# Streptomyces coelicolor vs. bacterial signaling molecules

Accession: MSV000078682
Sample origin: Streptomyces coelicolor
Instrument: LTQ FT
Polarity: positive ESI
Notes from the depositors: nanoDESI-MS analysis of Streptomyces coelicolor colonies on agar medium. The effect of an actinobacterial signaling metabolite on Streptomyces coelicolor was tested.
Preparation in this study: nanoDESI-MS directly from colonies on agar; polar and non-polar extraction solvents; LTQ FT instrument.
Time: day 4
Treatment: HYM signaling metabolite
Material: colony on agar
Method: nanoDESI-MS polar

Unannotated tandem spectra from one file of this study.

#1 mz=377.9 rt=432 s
strong (>30%): 237.1 238.0 359.0 360.1
medium (5-30%): 217.1 230.0 230.9 236.2 239.1 251.1 252.1 278.2 279.1 281.2 286.1 292.2 295.2 306.2 320.1 321.3 334.3 350.3 351.3 361.3 363.2 368.1
weak (<5%): 250.1 335.1

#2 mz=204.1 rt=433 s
strong (>30%): 142.8 184.9 186.0
medium (5-30%): 69.9 83.9 112.9 116.0 119.9 129.9 143.9 157.1 157.9 161.0 161.9 162.9 168.0 174.1 174.9 176.0 177.0 179.8 183.0 187.0 191.6
weak (<5%): 159.1 159.9 172.9 182.1

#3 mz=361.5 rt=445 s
strong (>30%): 213.9 245.0 281.1 342.1 343.1 344.1
medium (5-30%): 180.9 221.1 229.1 249.1 271.3 272.1 278.9 301.1 303.3 304.1 317.3 318.3 325.1 326.2 330.8 332.2 338.5 345.2 351.4 352.2 353.1 354.0

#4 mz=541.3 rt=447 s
strong (>30%): 343.2 522.1 523.1
medium (5-30%): 344.3 412.4 423.2 425.2 450.4 479.1 483.3 496.3 497.2 504.2 524.2 530.7 531.2
weak (<5%): 360.2 378.2 394.2 409.1 410.2 411.3 427.2 480.1 480.8 495.0 495.7 532.0

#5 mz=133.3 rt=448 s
strong (>30%): 85.9 86.9 114.9
medium (5-30%): 104.9 115.9 117.0
weak (<5%): 60.8 74.9 84.0 84.9 87.9 88.9 91.0 91.9 93.0 104.0 105.9 121.2

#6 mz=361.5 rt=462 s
strong (>30%): 214.0 245.1 272.1 281.0 342.0 343.1 344.0
medium (5-30%): 181.0 231.0 231.9 246.1 248.1 248.9 263.2 301.2 303.0 304.1 305.0 316.2 317.2 318.1 330.2 332.3 345.2 348.7 351.2 351.9 352.5

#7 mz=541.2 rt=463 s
strong (>30%): 343.2 522.1 523.1
medium (5-30%): 344.2 425.1 479.2 496.2 497.3 498.0 524.2 531.2 531.8
weak (<5%): 360.2 372.1 378.2 393.2 394.0 411.2 426.3 441.2 449.8 466.8 480.1 495.4 508.4 510.0 517.9 532.5

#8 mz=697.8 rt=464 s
strong (>30%): 549.7 550.4 551.4 652.3 678.3 679.3 680.2
medium (5-30%): 303.2 311.3 354.1 369.3 385.5 525.8 534.1 566.1 567.2 568.2 579.4 633.2 651.1 653.3 654.5 660.1 661.3 666.8 668.4 681.0 687.4

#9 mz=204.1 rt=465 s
strong (>30%): 142.9 184.9 186.0
medium (5-30%): 69.9 112.8 144.0 157.0 157.9 160.8 161.9 167.9 172.9 175.0 176.1 179.8 187.0 191.2 191.9
weak (<5%): 83.9 129.0 130.1 147.1 160.0 162.9 177.1 183.0 188.0 188.9

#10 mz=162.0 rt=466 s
strong (>30%): 121.0 138.9 143.9
medium (5-30%): 69.9 119.0 131.0 133.9 134.8

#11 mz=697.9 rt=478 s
strong (>30%): 550.2 652.3 678.2 679.2 680.2
medium (5-30%): 354.1 371.9 549.4 551.2 567.0 567.7 568.3 581.3 623.8 633.1 636.2 651.4 653.3 668.6 681.2 687.7
weak (<5%): 453.3 504.9 552.1 579.3 624.9 639.7 682.1

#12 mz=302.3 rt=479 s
strong (>30%): 258.9 259.9 283.0 284.0 285.1
medium (5-30%): 155.0 175.2 185.0 186.0 201.0 205.0 217.0 234.2 241.1 242.9 245.0 256.1 257.1 258.1 261.1 266.1 270.9 271.8 273.0 274.1 275.1 286.1 292.9

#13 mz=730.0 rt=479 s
strong (>30%): 303.2 319.3 386.3 610.4 612.5 710.4 711.4 712.3
medium (5-30%): 244.1 320.4 385.3 401.4 402.3 410.3 411.3 412.2 528.5 530.5 584.3 609.7 611.4 616.4 639.0 662.8 683.6 684.9 692.8 705.5

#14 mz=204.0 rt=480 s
strong (>30%): 142.8 184.9
medium (5-30%): 69.8 84.0 112.9 143.9 156.9 158.9 161.0 162.0 168.0 175.0 176.0 177.1 179.7 182.8 186.0 186.9 191.7
weak (<5%): 119.8 125.9 129.9 135.0 158.0 159.9 172.9 173.9 188.2

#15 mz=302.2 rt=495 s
strong (>30%): 245.1 258.9 274.1 275.1 283.0 284.0 285.1
medium (5-30%): 184.9 186.0 191.0 205.0 216.9 234.0 235.0 241.0 243.0 248.1 256.1 257.1 260.0 261.1 266.0 271.0 273.1 286.2 288.2 292.1 292.7

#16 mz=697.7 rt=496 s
strong (>30%): 550.2 652.2 653.1 678.2 679.2 680.2
medium (5-30%): 440.1 565.2 567.1 568.3 579.3 596.4 633.1 634.2 637.2 651.3 654.2 661.1 681.1
weak (<5%): 354.2 559.2 569.1 577.9 581.3 623.1 660.2 666.2 669.2

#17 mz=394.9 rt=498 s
strong (>30%): 238.0 379.3
medium (5-30%): 161.0 175.0 232.1 239.0 240.0 252.0 253.1 254.0 362.2 377.3 378.3 380.2
weak (<5%): 120.0 162.0 176.0 219.1 222.1 226.1 231.1 295.1 296.1 308.1 336.2 361.3 363.2 381.2

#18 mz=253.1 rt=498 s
strong (>30%): 224.0 237.1 238.0
medium (5-30%): 134.9 143.9 185.0 207.1 224.9 226.1 234.1 235.0 239.0
weak (<5%): 91.8 93.9 117.9 131.0 133.0 136.0 145.0 156.0 159.1 161.0 186.1 207.9 209.1 210.1 222.0 222.9

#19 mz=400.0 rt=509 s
strong (>30%): 381.1 382.0
medium (5-30%): 207.0 208.0 245.9 250.1 270.0 286.1 298.1 383.1
weak (<5%): 175.1 209.0 229.9 251.1 253.3 268.1 271.0 284.1 337.2 339.1 353.3 355.3 356.1 371.3 384.1 389.5 390.2 391.0

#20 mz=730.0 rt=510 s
strong (>30%): 319.2 401.2 411.2 529.4 610.4 611.4
medium (5-30%): 283.0 303.2 320.1 385.1 386.1 409.4 410.2 528.4 609.4 614.2 685.4 710.5 711.3 712.3
weak (<5%): 304.5 387.2 484.5 527.5 544.6 665.3 694.3 713.2

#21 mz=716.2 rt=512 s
strong (>30%): 319.2 397.2 401.2 515.3 597.4
medium (5-30%): 303.2 304.1 320.2 396.3 398.3 402.2 516.4 519.4 596.4 598.3 599.4 697.1 698.3 699.2
weak (<5%): 283.2 385.2 386.4 395.3 494.9 514.3 671.3 672.2 700.2

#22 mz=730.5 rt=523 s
strong (>30%): 319.2 401.2 411.2 412.2 529.4 530.4 611.3 612.3 712.4
medium (5-30%): 283.3 320.3 321.1 387.2 388.1 402.2 413.2 519.4 531.4 582.9 584.1 585.1 603.4 613.4 684.8 687.2 711.1 711.6 713.3

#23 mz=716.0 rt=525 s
strong (>30%): 319.2 397.2 401.2 515.4 597.3
medium (5-30%): 303.2 320.3 385.3 386.2 396.3 398.3 402.3 514.4 516.4 596.3 598.3 696.4 697.3 698.3 699.2
weak (<5%): 283.1 304.2 395.4 495.0 569.1 595.3 670.5 671.3

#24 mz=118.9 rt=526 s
strong (>30%): 57.8 58.8 71.8 90.9
medium (5-30%): 76.9 93.0 102.0
weak (<5%): 59.9 70.0 72.8 90.1 91.9 100.1 100.9 102.9

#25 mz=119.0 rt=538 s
strong (>30%): 57.8 58.8 71.8 90.8 93.0
medium (5-30%): 76.7 91.8 101.0 101.9 102.9
weak (<5%): 59.9 71.1 72.9 77.9 79.9 90.0 92.5 95.1 100.1

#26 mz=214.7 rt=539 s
strong (>30%): 170.9 196.9
medium (5-30%): 69.9 154.0 155.0 168.1 169.0 172.1 186.1 187.0 196.0 198.0
weak (<5%): 70.9 116.0 117.0 129.0 131.1 142.9 152.1 156.1 170.1 173.0 184.1 185.1 199.4 200.0 205.0 205.7

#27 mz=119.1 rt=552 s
strong (>30%): 57.8 58.8 71.8 90.8 92.9
medium (5-30%): 72.8 101.1 101.9 102.9
weak (<5%): 59.9 74.0 76.9 77.8 89.8 91.9 96.0

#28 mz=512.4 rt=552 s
strong (>30%): 331.0 493.1 494.1
medium (5-30%): 229.0 230.1 271.0 288.9 290.0 332.0 349.1 365.1 366.1 370.2 383.1 391.0 400.2 475.2 476.2 477.2 481.1 495.1 502.2
weak (<5%): 272.0 329.1 350.0 364.1 381.1 382.1

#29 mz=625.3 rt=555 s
strong (>30%): 453.0 454.1
medium (5-30%): 222.9 393.6 539.2 552.4 554.5 581.8 606.0 606.6 607.2
weak (<5%): 369.9 405.1 435.0 472.9 486.5 492.2 510.1 580.5 596.2

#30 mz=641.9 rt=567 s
strong (>30%): 623.0
medium (5-30%): 453.0 624.1
weak (<5%): 344.9 393.0 404.2 411.4 418.3 423.3 435.0 454.0 527.4 540.4 581.3 596.3 597.1 625.3
